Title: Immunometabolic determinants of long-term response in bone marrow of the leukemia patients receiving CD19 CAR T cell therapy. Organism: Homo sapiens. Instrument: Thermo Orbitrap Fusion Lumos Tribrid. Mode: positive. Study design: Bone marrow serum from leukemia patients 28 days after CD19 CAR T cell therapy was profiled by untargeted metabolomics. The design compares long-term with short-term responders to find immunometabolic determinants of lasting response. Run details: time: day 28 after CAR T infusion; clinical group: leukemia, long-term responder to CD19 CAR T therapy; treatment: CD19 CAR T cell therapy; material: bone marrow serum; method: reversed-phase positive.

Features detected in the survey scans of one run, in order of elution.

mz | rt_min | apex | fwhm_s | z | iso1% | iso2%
643.5700 | 12.19 | 1.0e6 | 11 | - | - | -
1248.3743 | 12.19 | 1.0e6 | 55 | - | - | -
281.2475 | 12.20 | 3.1e6 | 12 | - | - | -
621.4975 | 12.20 | 1.8e6 | 11 | - | - | -
597.4491 | 12.21 | 3.0e6 | 3 | 1 | 34 | -
575.4668 | 12.21 | 3.0e6 | 3 | 1 | 42 | -
592.4938 | 12.21 | 1.4e6 | 3 | - | - | -
552.3326 | 12.21 | 9.8e5 | 7 | - | - | -
620.5241 | 12.21 | 9.5e5 | 3 | - | - | -
926.2684 | 12.22 | 2.3e6 | 7 | - | - | -
707.4989 | 12.22 | 1.2e6 | 10 | - | - | -
711.5208 | 12.23 | 1.8e6 | 10 | - | - | -
721.5073 | 12.24 | 9.2e5 | 8 | 1 | 54 | -
924.2688 | 12.25 | 2.7e6 | 7 | 1 | 86 | -
927.2682 | 12.25 | 1.2e6 | 8 | 1 | 63 | -
707.1687 | 12.25 | 9.1e5 | 3 | - | - | -
769.5462 | 12.25 | 7.9e5 | 7 | - | - | -
850.2504 | 12.26 | 5.6e6 | 6 | 1 | 82 | 72
730.2448 | 12.26 | 4.6e6 | 3 | 1 | 65 | 39
736.5426 | 12.26 | 3.8e6 | 10 | 1 | 47 | -
706.4963 | 12.26 | 2.8e6 | 10 | - | - | -
178.2883 | 12.26 | 2.5e6 | 2 | - | - | -
551.3283 | 12.26 | 2.3e6 | 8 | - | - | -
355.0700 | 12.26 | 2.2e6 | 3 | - | - | -
703.5074 | 12.26 | 1.8e6 | 5 | 2 | 65 | -
725.5197 | 12.26 | 1.6e6 | 5 | 2 | 59 | -
681.9957 | 12.26 | 1.6e6 | 3 | - | - | -
445.1201 | 12.26 | 1.5e6 | 3 | - | - | -
878.2813 | 12.26 | 1.5e6 | 7 | - | - | -
495.2652 | 12.26 | 1.4e6 | 7 | 1 | 40 | -
429.0889 | 12.26 | 1.4e6 | 3 | - | - | -
879.2824 | 12.26 | 1.4e6 | 5 | 1 | 79 | 46
1370.9558 | 12.26 | 1.3e6 | 7 | 1 | 102 | 59
926.6051 | 12.26 | 1.1e6 | 7 | 1 | 53 | -
1342.9243 | 12.26 | 1.0e6 | 7 | 1 | 96 | -
371.1012 | 12.26 | 9.5e5 | 4 | - | - | -
952.2999 | 12.26 | 8.3e5 | 8 | 1 | 92 | -
659.4819 | 12.27 | 2.7e6 | 4 | 2 | 77 | -
747.5334 | 12.27 | 1.1e6 | 5 | 2 | 63 | -
770.0482 | 12.28 | 7.4e5 | 4 | - | - | -
